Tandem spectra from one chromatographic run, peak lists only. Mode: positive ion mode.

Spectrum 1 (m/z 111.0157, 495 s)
Vs, above 70% of base peak at m/z 109.0110.

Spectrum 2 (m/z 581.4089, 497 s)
Vs, above 70% of base peak at m/z 117.0880.
S, 30-70% at m/z 90.0624, 99.0784, 103.0773, 113.1395, 115.0725, 158.1125, 173.0102, 311.2955, 312.2639, 321.2019, 339.3301, 343.2251, 415.2545, 531.6259, 564.5640, 578.0322, 579.4241, 579.4961.
M, 10-30% at m/z 331.1432, 451.7343, 551.3757.

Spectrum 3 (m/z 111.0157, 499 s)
Vs, above 70% of base peak at m/z 106.0147, 109.0182.

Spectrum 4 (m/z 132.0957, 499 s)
Vs, above 70% of base peak at m/z 100.5095, 108.5197.
S, 30-70% at m/z 86.0919.

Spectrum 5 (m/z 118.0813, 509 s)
Vs, above 70% of base peak at m/z 87.8218.

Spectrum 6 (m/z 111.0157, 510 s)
Vs, above 70% of base peak at m/z 97.0105.

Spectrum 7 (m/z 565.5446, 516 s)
Vs, above 70% of base peak at m/z 282.2785, 310.3092.
S, 30-70% at m/z 281.2923, 299.3043, 327.3349.
M, 10-30% at m/z 116.1112, 117.0854, 175.1354, 221.1347, 233.1698, 280.0811, 283.2736, 309.3244, 312.2590, 312.2852, 312.3222, 371.2321.
W, below 10% at m/z 90.9777, 249.2080, 300.3081, 516.6790, 547.5488.

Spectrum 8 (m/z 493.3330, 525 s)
Vs, above 70% of base peak at m/z 327.2474.
S, 30-70% at m/z 185.8870.
M, 10-30% at m/z 105.0664, 158.9654, 159.1162, 269.0556, 337.7486, 399.8291, 475.4125.
W, below 10% at m/z 187.1460, 300.9202, 450.2715.

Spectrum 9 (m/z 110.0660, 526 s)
Vs, above 70% of base peak at m/z 110.0697.
S, 30-70% at m/z 97.5075.

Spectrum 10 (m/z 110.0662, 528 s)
Vs, above 70% of base peak at m/z 110.0696.
M, 10-30% at m/z 92.0461.

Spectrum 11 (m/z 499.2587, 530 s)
Vs, above 70% of base peak at m/z 90.9753.
S, 30-70% at m/z 91.0505, 163.9069, 285.8159, 307.1002, 311.2942, 333.1856, 496.0131.
M, 10-30% at m/z 118.1542, 171.1824, 216.1209, 221.2592, 410.3644, 485.3232, 491.2888.

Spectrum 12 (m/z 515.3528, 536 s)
Vs, above 70% of base peak at m/z 287.1603.
S, 30-70% at m/z 190.8973.
M, 10-30% at m/z 191.9000, 218.0612, 229.1169, 233.1686, 263.1962, 279.9120, 288.1616, 307.2198, 448.9438, 498.9743.
W, below 10% at m/z 336.3178, 437.3820.

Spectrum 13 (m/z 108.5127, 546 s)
Vs, above 70% of base peak at m/z 108.0788.

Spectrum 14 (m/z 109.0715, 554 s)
Vs, above 70% of base peak at m/z 109.0735.
M, 10-30% at m/z 109.0967.

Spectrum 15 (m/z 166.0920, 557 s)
Vs, above 70% of base peak at m/z 166.0954.
S, 30-70% at m/z 124.0850.
M, 10-30% at m/z 107.0499, 148.0886, 149.0847.

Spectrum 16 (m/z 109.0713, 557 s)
Vs, above 70% of base peak at m/z 100.5101.

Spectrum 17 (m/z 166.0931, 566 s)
Vs, above 70% of base peak at m/z 124.0850.
S, 30-70% at m/z 110.0717, 125.0840, 126.0905, 148.0826.
W, below 10% at m/z 150.1616.

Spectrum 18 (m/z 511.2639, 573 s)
Vs, above 70% of base peak at m/z 142.9386.
M, 10-30% at m/z 144.9355, 160.9457, 469.3798.
W, below 10% at m/z 369.3466, 465.8376, 467.7726, 470.2859, 470.4133, 489.7935, 508.8754.

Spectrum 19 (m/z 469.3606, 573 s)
Vs, above 70% of base peak at m/z 284.8038, 285.1965, 287.1746, 403.2140, 451.2204, 452.3496, 467.2494.
S, 30-70% at m/z 241.0682, 467.3033.
M, 10-30% at m/z 436.4695.

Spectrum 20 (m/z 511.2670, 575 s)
Vs, above 70% of base peak at m/z 142.9386.
M, 10-30% at m/z 160.9470, 369.3505, 469.3866.
W, below 10% at m/z 149.0638, 158.9602, 160.9226, 168.9161, 216.9194, 463.8648, 465.7847, 466.9552, 470.3916, 471.3900, 489.8192.

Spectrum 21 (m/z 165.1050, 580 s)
Vs, above 70% of base peak at m/z 83.0564, 148.0822.
S, 30-70% at m/z 124.0829.

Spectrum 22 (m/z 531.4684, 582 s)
Vs, above 70% of base peak at m/z 142.9383.
S, 30-70% at m/z 90.9719, 144.9429, 160.9371, 511.2924, 529.5122.
M, 10-30% at m/z 226.9503, 284.9854, 295.9502, 394.9729, 473.2839, 512.2778, 517.2735, 529.3476.

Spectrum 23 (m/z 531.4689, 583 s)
Vs, above 70% of base peak at m/z 142.9385.
S, 30-70% at m/z 144.9343, 160.9553, 180.1143, 230.1241, 274.2617, 322.8576, 390.3563, 511.2861, 513.2292, 527.8708, 529.4575.
M, 10-30% at m/z 475.1553, 512.2840, 517.2396, 525.4777, 529.4147.
W, below 10% at m/z 297.9463, 461.9411, 513.0415.

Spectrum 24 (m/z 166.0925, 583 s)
Vs, above 70% of base peak at m/z 124.0853.
S, 30-70% at m/z 149.0698.

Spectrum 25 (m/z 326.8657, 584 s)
Vs, above 70% of base peak at m/z 158.9638.
S, 30-70% at m/z 90.9752, 190.9007.
M, 10-30% at m/z 176.9676, 209.9101, 215.8879, 281.9057, 325.1190, 325.2053.
W, below 10% at m/z 243.2410.

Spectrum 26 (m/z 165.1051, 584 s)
Vs, above 70% of base peak at m/z 124.0920, 137.1224.

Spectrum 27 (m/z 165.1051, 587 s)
Vs, above 70% of base peak at m/z 124.0844.
M, 10-30% at m/z 97.0600.

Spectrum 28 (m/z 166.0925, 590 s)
Vs, above 70% of base peak at m/z 80.9414, 148.0863, 149.0731.
S, 30-70% at m/z 110.0576, 131.9251.

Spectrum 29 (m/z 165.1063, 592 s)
Vs, above 70% of base peak at m/z 124.0887.
M, 10-30% at m/z 83.0566, 148.0810.
W, below 10% at m/z 84.9081.

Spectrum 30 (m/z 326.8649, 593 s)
Vs, above 70% of base peak at m/z 158.9624.
S, 30-70% at m/z 90.9761.
M, 10-30% at m/z 107.9601, 176.9793, 190.9021, 208.8913, 228.2323, 241.1328, 325.1901, 325.2766.
W, below 10% at m/z 159.9674, 160.0368, 190.9637, 255.1182, 256.8867, 261.1085, 266.0338, 278.9429, 325.2356.

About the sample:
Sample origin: Homo sapiens
Mass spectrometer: maXis
Material: facial skin swab
Clinical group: healthy
Extract: ethanol-water 1:1
Method: C18 reverse phase, ESI positive, maXis
Dataset: Shiseido skin samples
Repository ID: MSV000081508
